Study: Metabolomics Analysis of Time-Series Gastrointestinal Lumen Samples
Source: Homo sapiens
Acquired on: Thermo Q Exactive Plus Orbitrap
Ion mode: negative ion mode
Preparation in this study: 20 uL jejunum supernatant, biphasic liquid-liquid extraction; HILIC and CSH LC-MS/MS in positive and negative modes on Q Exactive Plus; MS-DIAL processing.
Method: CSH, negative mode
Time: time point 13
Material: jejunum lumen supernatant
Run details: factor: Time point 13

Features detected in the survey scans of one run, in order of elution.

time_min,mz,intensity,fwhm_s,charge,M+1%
7.45,451.4506,1.2e5,4,-,-
7.47,135.0342,2.6e5,5,-,-
7.49,220.0188,1.2e5,3,-,-
7.49,215.0812,1.2e5,4,-,-
7.50,242.9845,9.6e4,9,-,-
7.50,212.0479,1.6e5,4,-,-
7.51,139.0055,3.6e5,11,-,-
7.51,370.2430,1.1e5,7,-,-
7.52,826.6757,3.3e5,5,1,69
7.53,862.6528,4.2e5,5,1,71
7.53,212.1103,1.2e5,3,-,-
7.54,886.6973,4.0e5,5,1,61
7.54,220.9947,9.7e4,2,-,-
7.54,215.0808,9.6e4,3,-,-
7.55,135.0342,2.7e5,3,-,-
7.56,211.2258,1.9e5,3,-,-
7.56,137.0259,1.7e5,5,-,-
7.56,239.0948,1.0e5,4,-,-
7.56,212.0993,1.9e5,7,-,-
7.56,557.4923,1.2e5,5,-,-
7.57,213.0891,1.9e5,3,-,-
7.58,631.5058,3.2e5,5,-,-
7.58,212.0513,2.0e5,10,-,-
7.58,655.5505,5.6e5,4,1,36
7.59,155.9454,1.7e5,3,-,-
7.59,284.2668,1.3e5,4,-,-
7.60,632.5095,1.1e5,5,-,-
7.60,136.9896,1.0e5,4,-,-
7.60,311.1678,1.9e5,9,-,-
7.60,633.5040,1.6e5,1,-,-
7.60,869.5564,1.5e5,3,-,-
7.60,448.9954,1.0e5,7,-,-
7.61,156.9420,1.4e5,3,-,-
7.62,213.1344,1.6e5,19,-,-
7.62,114.9347,1.1e5,2,-,-
7.64,412.9166,1.3e5,2,-,-
7.65,211.2246,1.7e5,2,-,-
7.65,445.2203,2.3e5,9,-,-
7.65,439.2826,1.5e5,2,-,-
7.65,129.0905,1.1e5,2,-,-
7.66,322.8932,1.0e5,1,-,-
7.66,135.0341,2.2e5,2,-,-
7.66,409.2437,1.1e5,7,-,-
7.66,138.0181,1.0e5,29,-,-
7.67,508.9353,1.1e5,4,-,-
7.68,148.1116,1.5e5,5,-,-
7.68,684.5910,1.3e5,5,-,-
7.68,322.9474,1.0e5,6,-,-
7.69,212.1270,8.7e5,2,-,-
7.69,213.0195,1.7e5,12,-,-
7.70,143.0698,9.3e4,9,-,-
7.70,135.0343,2.6e5,7,-,-
7.71,682.5897,3.2e5,4,-,-
7.71,683.5937,2.8e5,4,-,-
7.71,212.0514,2.5e5,10,-,-
7.71,658.5725,1.9e5,5,-,-
7.71,706.6342,1.6e5,3,1,48
7.71,213.1333,1.5e5,9,-,-
7.71,215.0809,1.2e5,2,-,-
7.72,139.0054,3.6e5,6,-,-
7.72,680.6181,2.6e5,4,1,47
7.72,336.9087,1.1e5,12,-,-
7.73,718.6107,2.6e5,5,-,-
7.73,212.0385,1.2e5,4,-,-
7.73,213.0142,1.1e5,3,-,-
7.74,656.5743,4.7e5,5,1,58
7.75,486.8990,1.2e5,2,-,-
7.75,682.6334,1.2e5,3,-,-
7.76,212.0959,3.1e5,24,-,-
7.76,212.0476,2.0e5,6,-,-
7.76,334.1057,1.2e5,4,-,-
7.76,707.5971,5.6e5,8,1,54
7.76,719.6142,1.1e5,4,-,-
7.77,383.1736,1.0e5,7,-,-
7.78,201.5278,1.2e5,5,-,-
7.78,188.9703,1.1e5,12,-,-
7.79,139.0054,3.0e5,2,-,-
7.79,232.9783,1.5e5,9,-,-
7.79,445.3525,1.0e5,6,-,-
7.80,215.0808,9.6e4,8,-,-
7.81,137.0258,2.0e5,3,-,-
7.81,577.4129,2.4e5,9,1,43
7.81,549.5602,1.7e5,4,-,-
7.81,213.0887,1.6e5,4,-,-
7.81,447.2171,1.2e5,5,-,-
7.81,819.6379,1.0e5,2,-,-
7.82,212.0469,1.9e5,4,-,-
7.82,492.3606,1.9e5,2,-,-
7.82,288.9078,1.4e5,3,-,-
7.82,507.3740,1.4e5,2,-,-
7.82,116.9270,1.3e5,4,-,-
7.82,409.2432,1.3e5,4,-,-
7.82,705.5512,1.2e5,6,-,-
7.82,508.3482,1.0e5,4,-,-
7.82,412.9166,1.0e5,2,-,-
7.83,316.9833,1.2e5,2,-,-
7.83,370.8673,1.3e5,5,-,-
7.83,218.9625,9.7e4,6,-,-
7.84,335.0763,1.0e5,4,-,-
7.85,486.8988,1.4e5,6,-,-
